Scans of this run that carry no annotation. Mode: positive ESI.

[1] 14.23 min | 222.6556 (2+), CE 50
mz: [51.9212, 60.0556, 61.4463, 70.0650, 71.0491, 86.0965, 110.8273, 112.0871, 113.8769, 116.0709, 126.2451, 148.5424, 175.1184, 192.5221, 199.3936, 228.4175, 284.1801]
i: [6, 28, 7, 100, 11, 18, 7, 7, 7, 11, 7, 8, 13, 7, 7, 99, 8]

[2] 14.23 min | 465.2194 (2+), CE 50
mz: [97.5151, 143.0813, 171.0772, 178.0273, 228.3956, 228.4270]
i: [9, 16, 17, 8, 22, 100]

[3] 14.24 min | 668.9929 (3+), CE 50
mz: [228.4019, 228.4340, 624.3190, 647.6623, 647.9993, 1599.1786, 1672.1340, 1899.4423]
i: [94, 100, 32, 95, 83, 26, 36, 27]

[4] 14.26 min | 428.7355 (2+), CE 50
mz: [97.6766, 101.0709, 112.0880, 129.1022, 158.0910, 186.1241, 204.1008, 228.4172, 331.2077, 446.2367, 548.9183, 631.3558, 696.0533]
i: [5, 7, 6, 16, 6, 6, 6, 100, 8, 16, 5, 10, 5]

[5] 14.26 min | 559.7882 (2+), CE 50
mz: [171.0752, 219.9082, 228.4046, 228.4350, 285.8259, 559.7882]
i: [28, 29, 100, 58, 33, 46]

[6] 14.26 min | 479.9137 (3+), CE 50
mz: [187.1083, 228.4194, 319.7720, 849.4750, 1303.2784]
i: [28, 100, 21, 24, 22]

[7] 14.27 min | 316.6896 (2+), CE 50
mz: [70.0651, 84.0807, 86.0964, 127.9054, 129.1023, 130.0861, 228.4070, 626.8557]
i: [29, 100, 24, 16, 19, 17, 37, 18]

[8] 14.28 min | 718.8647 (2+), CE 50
mz: [155.0814, 171.0768, 182.2930, 187.1075, 197.1033, 203.1944, 228.4171, 278.0035, 339.8694, 357.1765, 484.2620, 598.2826, 625.2955, 625.8010, 633.8179, 683.3510, 718.8654, 859.7795, 935.6816, 1035.5205, 1063.5199, 1249.6049]
i: [6, 13, 4, 32, 5, 5, 19, 5, 4, 15, 4, 4, 20, 6, 11, 12, 100, 5, 4, 6, 11, 8]

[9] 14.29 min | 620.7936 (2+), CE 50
mz: [129.5661, 210.2056, 228.2781, 228.4035, 228.4515, 403.9598, 841.1100]
i: [30, 28, 32, 100, 82, 27, 34]

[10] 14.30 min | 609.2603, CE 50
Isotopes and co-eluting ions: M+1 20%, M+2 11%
mz: [70.0650, 84.0810, 283.2397, 413.9936]
i: [100, 58, 42, 44]

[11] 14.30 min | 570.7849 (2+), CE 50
mz: [127.0869, 129.1021, 141.1024, 150.6560, 176.7230, 228.4174, 323.0071, 859.7579, 941.6846]
i: [26, 68, 13, 17, 13, 100, 14, 13, 14]

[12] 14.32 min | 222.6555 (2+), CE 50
mz: [60.0555, 65.9981, 70.0650, 72.1806, 82.0652, 82.3003, 86.0963, 89.0979, 116.0713, 116.9883, 150.0906, 162.0914, 175.1192, 206.0799, 228.4116, 288.2012, 333.7055]
i: [35, 5, 100, 4, 10, 5, 17, 5, 5, 6, 8, 5, 12, 6, 67, 7, 5]

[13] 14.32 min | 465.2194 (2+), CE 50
mz: [143.0171, 171.0772, 228.4178, 388.2188, 717.5414]
i: [12, 28, 100, 16, 14]

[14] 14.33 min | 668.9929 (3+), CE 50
mz: [155.0814, 171.0770, 179.8873, 187.1074, 197.1047, 228.4025, 228.4267, 237.1358, 332.4518, 601.9755, 602.3185, 602.6453, 617.9661, 624.3171, 647.6620, 647.9932, 648.3297, 668.9893, 784.3922, 788.4103, 869.9425, 945.8979]
i: [20, 23, 12, 27, 14, 12, 31, 12, 13, 18, 15, 17, 15, 15, 100, 91, 41, 14, 19, 14, 17, 12]

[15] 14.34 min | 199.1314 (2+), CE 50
mz: [52.0102, 56.0492, 70.0287, 82.0650, 84.0444, 84.0807, 86.0965, 90.4174, 110.0710, 116.0343, 156.0769, 180.7982, 228.4078]
i: [5, 7, 42, 6, 28, 100, 15, 6, 48, 52, 42, 6, 16]

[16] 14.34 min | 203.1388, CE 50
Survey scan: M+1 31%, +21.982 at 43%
mz: [51.2812, 71.7225, 77.1921, 82.7940, 84.0806, 86.0966, 193.8534]
i: [23, 25, 24, 33, 30, 100, 23]

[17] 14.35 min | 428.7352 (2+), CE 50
mz: [101.0712, 113.8651, 129.1023, 149.9655, 228.4021, 228.4312, 252.6615, 331.2079, 519.6852, 631.3618, 694.9942]
i: [50, 46, 100, 45, 85, 91, 45, 70, 53, 50, 46]

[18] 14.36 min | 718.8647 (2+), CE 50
mz: [155.0810, 171.0768, 187.1077, 199.2074, 228.3948, 228.4256, 357.1767, 430.1495, 625.3005, 633.8160, 634.3109, 683.3491, 683.8439, 718.8651, 1249.5969]
i: [8, 15, 18, 5, 10, 32, 6, 5, 17, 8, 7, 11, 6, 100, 8]

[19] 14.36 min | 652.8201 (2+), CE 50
mz: [143.0804, 147.0746, 152.0821, 217.9963, 228.4173, 277.2700, 423.3344, 502.2435, 569.9904, 652.8184, 846.3650, 934.0648]
i: [14, 16, 16, 15, 100, 16, 15, 18, 16, 66, 21, 15]

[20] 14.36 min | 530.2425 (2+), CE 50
mz: [126.0409, 129.1029, 159.0316, 213.4247, 228.4001, 228.4329, 633.5280, 836.0284, 842.9399]
i: [27, 40, 26, 24, 79, 100, 25, 27, 32]

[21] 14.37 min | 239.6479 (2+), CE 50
mz: [53.0760, 70.0651, 73.2591, 74.4672, 84.0807, 120.0814, 122.0163, 129.1022, 130.4122, 228.3984, 228.4291, 254.6427]
i: [17, 75, 15, 18, 54, 19, 19, 64, 15, 28, 100, 17]

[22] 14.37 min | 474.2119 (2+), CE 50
mz: [101.0717, 131.9470, 228.4098, 228.4619, 230.8770]
i: [20, 18, 100, 26, 19]

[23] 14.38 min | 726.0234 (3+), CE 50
mz: [158.3875, 171.0760, 205.9083, 216.4903, 228.3975, 228.4295, 244.4031, 448.9253, 865.4370, 865.9365, 1362.4979]
i: [12, 19, 11, 12, 40, 100, 12, 13, 20, 28, 12]

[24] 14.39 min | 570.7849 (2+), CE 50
mz: [127.0872, 127.7565, 129.1020, 130.0863, 147.1135, 173.0555, 225.0184, 228.3914, 228.4176, 271.6757, 323.5161, 544.3491, 548.9181, 597.3376, 769.3846]
i: [13, 10, 77, 12, 15, 11, 9, 11, 100, 10, 12, 11, 11, 10, 28]

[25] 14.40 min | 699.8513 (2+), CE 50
mz: [171.0772, 203.6254, 228.4046, 228.4297, 239.3290, 313.6018, 415.6733, 433.5279, 983.4915, 1011.4798]
i: [100, 33, 58, 66, 33, 32, 36, 33, 90, 65]

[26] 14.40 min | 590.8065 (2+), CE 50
mz: [127.0874, 127.9042, 135.2535, 184.9100, 228.4232, 287.8781, 735.6182, 863.7129, 937.4756]
i: [18, 15, 13, 13, 100, 14, 13, 13, 17]

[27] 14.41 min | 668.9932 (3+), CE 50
mz: [171.0769, 187.1081, 198.4298, 228.4061, 237.6476, 357.1755, 601.9771, 624.3232, 628.0200, 647.6624, 647.9946, 648.3336, 668.9885, 718.8658]
i: [14, 25, 10, 58, 11, 15, 12, 18, 10, 97, 100, 24, 16, 12]

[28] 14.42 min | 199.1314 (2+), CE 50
mz: [56.0494, 67.0541, 70.0287, 84.0442, 84.0807, 86.0964, 95.0604, 110.0712, 116.0342, 156.0767, 228.4174, 269.1606]
i: [6, 4, 14, 8, 100, 7, 4, 51, 19, 41, 10, 3]

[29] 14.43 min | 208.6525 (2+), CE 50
mz: [53.5088, 56.2219, 60.0556, 63.3182, 64.3310, 70.0650, 84.0447, 84.0807, 86.0967, 112.0868, 128.7658, 129.1024, 130.0858, 157.1085, 177.7252, 181.0984, 183.1492, 228.3999, 228.4325, 242.1984, 392.2988]
i: [6, 5, 13, 6, 5, 100, 9, 76, 12, 18, 7, 10, 14, 12, 5, 7, 8, 48, 63, 7, 5]

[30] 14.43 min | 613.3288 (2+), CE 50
mz: [167.0933, 195.0886, 228.3130, 228.3762, 228.4223, 228.4834, 239.1144, 352.2008, 357.3236, 375.2264, 613.3353, 657.1595]
i: [16, 19, 15, 24, 100, 20, 76, 36, 16, 28, 44, 19]

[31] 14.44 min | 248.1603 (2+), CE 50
mz: [54.3699, 56.0495, 64.7868, 70.0651, 74.0598, 77.9906, 84.0807, 84.5249, 129.1026, 130.0862, 147.1134, 228.3955, 228.4269, 230.1508, 248.1625, 411.7784]
i: [4, 12, 4, 11, 22, 5, 100, 4, 22, 19, 20, 19, 77, 5, 8, 5]

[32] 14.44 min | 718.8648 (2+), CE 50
mz: [171.0756, 187.1089, 218.8446, 220.0808, 228.4237, 394.6817, 625.2915, 718.8693]
i: [21, 24, 20, 17, 100, 22, 21, 88]

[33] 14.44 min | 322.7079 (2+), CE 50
mz: [70.0651, 72.0808, 77.4385, 84.0443, 84.0807, 86.0964, 111.0329, 129.1024, 175.1191, 182.1104, 228.4005, 228.4306, 436.5498, 516.3164, 534.8730, 604.6409, 605.1215]
i: [10, 11, 5, 8, 100, 15, 5, 10, 7, 4, 11, 15, 5, 13, 4, 5, 5]

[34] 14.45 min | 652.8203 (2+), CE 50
mz: [143.0814, 147.0777, 148.4453, 202.4097, 228.4087, 228.4393, 229.4092, 569.8660, 652.8205, 758.3760, 853.0784, 871.6998, 1008.6729]
i: [15, 17, 12, 14, 100, 27, 12, 15, 46, 28, 14, 15, 13]

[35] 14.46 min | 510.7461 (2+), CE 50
mz: [156.8667, 228.4253, 232.2469, 482.9628, 540.2882, 572.2021]
i: [20, 100, 21, 24, 19, 24]

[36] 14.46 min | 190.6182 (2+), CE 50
mz: [56.0495, 84.0806, 85.0842, 86.0963, 110.0711, 156.0767, 157.0807, 228.4174]
i: [8, 100, 8, 5, 47, 41, 4, 17]

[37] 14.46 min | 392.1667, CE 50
mz: [60.0446, 70.0652, 84.0445, 84.0809, 151.8284, 175.1195, 176.1215, 184.7891, 191.2150, 290.7054, 298.0776]
i: [59, 100, 78, 77, 39, 52, 44, 36, 34, 37, 37]

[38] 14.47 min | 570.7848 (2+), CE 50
mz: [129.1028, 144.5791, 185.3957, 228.4179, 304.5948, 337.0288, 526.3492, 769.3778]
i: [30, 11, 10, 100, 10, 11, 10, 12]

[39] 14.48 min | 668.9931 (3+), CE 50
mz: [155.0807, 171.0771, 177.7184, 187.1076, 228.4076, 228.4389, 311.8983, 394.9440, 403.9774, 494.9111, 508.3854, 647.6593, 647.9969, 648.3364, 668.9846, 869.9183]
i: [8, 9, 7, 18, 100, 24, 8, 6, 8, 7, 7, 50, 65, 21, 10, 9]

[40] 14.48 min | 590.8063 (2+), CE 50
mz: [127.0870, 147.1132, 190.9362, 226.1162, 228.4175, 244.1649, 268.0245, 301.1866, 590.8080, 712.3572, 852.4410, 909.4424, 932.5036, 1034.0510]
i: [7, 7, 4, 5, 100, 9, 5, 6, 16, 8, 9, 9, 6, 5]

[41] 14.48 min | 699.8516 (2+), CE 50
mz: [158.7971, 171.0767, 228.4186, 297.0633, 388.2190, 540.2434, 727.1696, 889.0909, 983.4880, 1011.4831]
i: [22, 31, 100, 24, 41, 23, 21, 23, 63, 39]

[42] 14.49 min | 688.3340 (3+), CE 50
mz: [228.4103, 260.8705, 400.6567]
i: [100, 44, 46]

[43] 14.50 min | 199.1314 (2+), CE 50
mz: [56.0494, 67.0542, 70.0286, 84.0807, 86.0962, 95.0603, 110.0712, 116.0342, 156.0767, 269.1604]
i: [7, 4, 4, 100, 7, 4, 49, 6, 46, 4]

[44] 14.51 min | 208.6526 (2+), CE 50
mz: [56.0496, 60.0555, 67.0543, 69.0699, 70.0650, 84.0807, 85.0648, 86.0964, 98.0602, 112.0867, 115.0865, 129.1020, 130.0861, 138.1278, 157.1085, 174.1351, 183.1496, 225.1711, 228.4249, 242.1963]
i: [4, 10, 5, 6, 87, 100, 6, 14, 4, 17, 4, 9, 10, 4, 11, 5, 6, 6, 18, 8]

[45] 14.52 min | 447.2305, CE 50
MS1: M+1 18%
mz: [70.0650, 76.1058, 123.9153, 447.2347]
i: [100, 59, 40, 52]

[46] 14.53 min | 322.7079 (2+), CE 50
mz: [70.0651, 72.0808, 84.0444, 84.0807, 86.0962, 102.0556, 129.1023, 175.1191, 201.1242, 228.4196, 281.6509, 387.2703, 481.7536, 516.3126, 620.8829]
i: [9, 8, 5, 100, 20, 4, 9, 9, 4, 6, 3, 7, 3, 11, 3]

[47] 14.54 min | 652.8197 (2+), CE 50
mz: [228.4123, 228.4379, 298.8518, 431.7880, 449.5418, 454.1395, 471.0775, 500.6849, 1179.0823]
i: [100, 52, 42, 57, 41, 47, 47, 39, 42]

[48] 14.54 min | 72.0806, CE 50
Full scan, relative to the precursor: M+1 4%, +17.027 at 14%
mz: [55.0542, 72.0807]
i: [2, 100]

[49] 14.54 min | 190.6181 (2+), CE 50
mz: [56.0495, 84.0807, 86.0965, 95.0604, 110.0712, 156.0767, 228.4156]
i: [6, 100, 8, 4, 50, 42, 3]

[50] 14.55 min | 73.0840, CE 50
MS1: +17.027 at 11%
mz: [56.0575, 73.0840]
i: [1, 100]

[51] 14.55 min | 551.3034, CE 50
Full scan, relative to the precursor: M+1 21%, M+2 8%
mz: [84.0808, 129.1011, 180.2153, 434.1766]
i: [100, 31, 27, 25]

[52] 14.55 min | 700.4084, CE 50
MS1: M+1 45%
mz: [84.0808, 86.0602, 129.1023, 160.8006, 304.1630, 493.7510, 620.2337]
i: [70, 68, 52, 31, 100, 30, 31]

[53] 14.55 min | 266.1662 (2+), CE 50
mz: [60.0557, 70.0650, 84.0807, 86.0966, 98.8059, 110.0715, 112.0872, 129.1023, 130.0863, 147.1138, 155.1689, 157.1080, 174.1345, 225.1702, 228.4080, 228.4389, 249.1349, 256.0829, 313.2357, 440.8336, 444.0783, 451.5042]
i: [11, 47, 84, 22, 6, 23, 10, 10, 12, 8, 6, 7, 7, 8, 100, 23, 7, 6, 7, 6, 6, 6]

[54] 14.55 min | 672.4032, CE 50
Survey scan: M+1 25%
mz: [75.4708, 142.4176, 147.8976, 161.3258, 228.3557, 228.4100, 228.4571, 340.8502, 445.6422]
i: [16, 13, 13, 13, 15, 100, 29, 13, 14]

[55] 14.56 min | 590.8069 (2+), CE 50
mz: [127.0873, 132.3648, 228.4076, 229.0426, 244.1649, 301.1868, 310.4490, 436.0072, 573.7034, 590.8057, 712.3384]
i: [22, 14, 100, 17, 15, 21, 17, 16, 15, 34, 23]

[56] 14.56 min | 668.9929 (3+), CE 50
mz: [228.3954, 228.4261, 268.3595, 366.7601, 524.6940, 647.6631, 647.9965]
i: [35, 100, 18, 17, 18, 69, 59]

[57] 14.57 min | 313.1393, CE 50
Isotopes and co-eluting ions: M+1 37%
mz: [53.7223, 54.4999, 59.6852, 63.1398, 84.0807, 99.7246, 125.6660, 138.0542, 224.1270, 228.3789, 228.3970, 228.4295, 228.4472]
i: [9, 10, 12, 11, 100, 11, 11, 11, 11, 11, 18, 16, 10]

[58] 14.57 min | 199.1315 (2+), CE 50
mz: [56.0493, 67.0544, 70.0288, 84.0807, 86.0965, 95.0605, 110.0712, 116.0346, 156.0768, 228.4323, 269.1620]
i: [8, 4, 4, 100, 5, 5, 45, 4, 44, 3, 3]

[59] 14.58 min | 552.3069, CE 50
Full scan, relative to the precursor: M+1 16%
mz: [62.5330, 69.8081, 76.6995, 77.4538, 84.0810, 94.7335, 129.6509, 137.0557, 203.5321, 228.4164]
i: [13, 12, 14, 12, 26, 12, 12, 12, 12, 100]

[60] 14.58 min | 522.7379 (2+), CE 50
mz: [213.8865, 228.4176, 321.9295, 631.2115]
i: [10, 100, 12, 15]

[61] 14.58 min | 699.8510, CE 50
mz: [84.0806, 86.0603, 95.0794, 95.9515, 143.0815, 260.1287, 304.1611]
i: [100, 77, 62, 61, 73, 58, 78]

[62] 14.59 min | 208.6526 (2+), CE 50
mz: [56.0495, 60.0554, 67.0542, 69.0697, 70.0651, 84.0807, 85.0650, 86.0963, 98.0603, 112.0868, 115.0867, 129.1022, 130.0863, 138.1277, 147.1132, 157.1084, 174.1348, 183.1492, 225.1711, 228.4108, 242.1983, 270.1931]
i: [3, 11, 5, 8, 91, 100, 5, 15, 5, 19, 4, 13, 13, 4, 4, 13, 5, 9, 5, 5, 10, 4]

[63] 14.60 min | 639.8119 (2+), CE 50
mz: [228.4094, 228.5813, 295.0265, 390.6996, 582.3082, 639.8149, 738.7871, 950.4752]
i: [100, 14, 14, 14, 23, 51, 16, 19]

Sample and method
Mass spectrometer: Thermo Orbitrap Exploris 240
Sample: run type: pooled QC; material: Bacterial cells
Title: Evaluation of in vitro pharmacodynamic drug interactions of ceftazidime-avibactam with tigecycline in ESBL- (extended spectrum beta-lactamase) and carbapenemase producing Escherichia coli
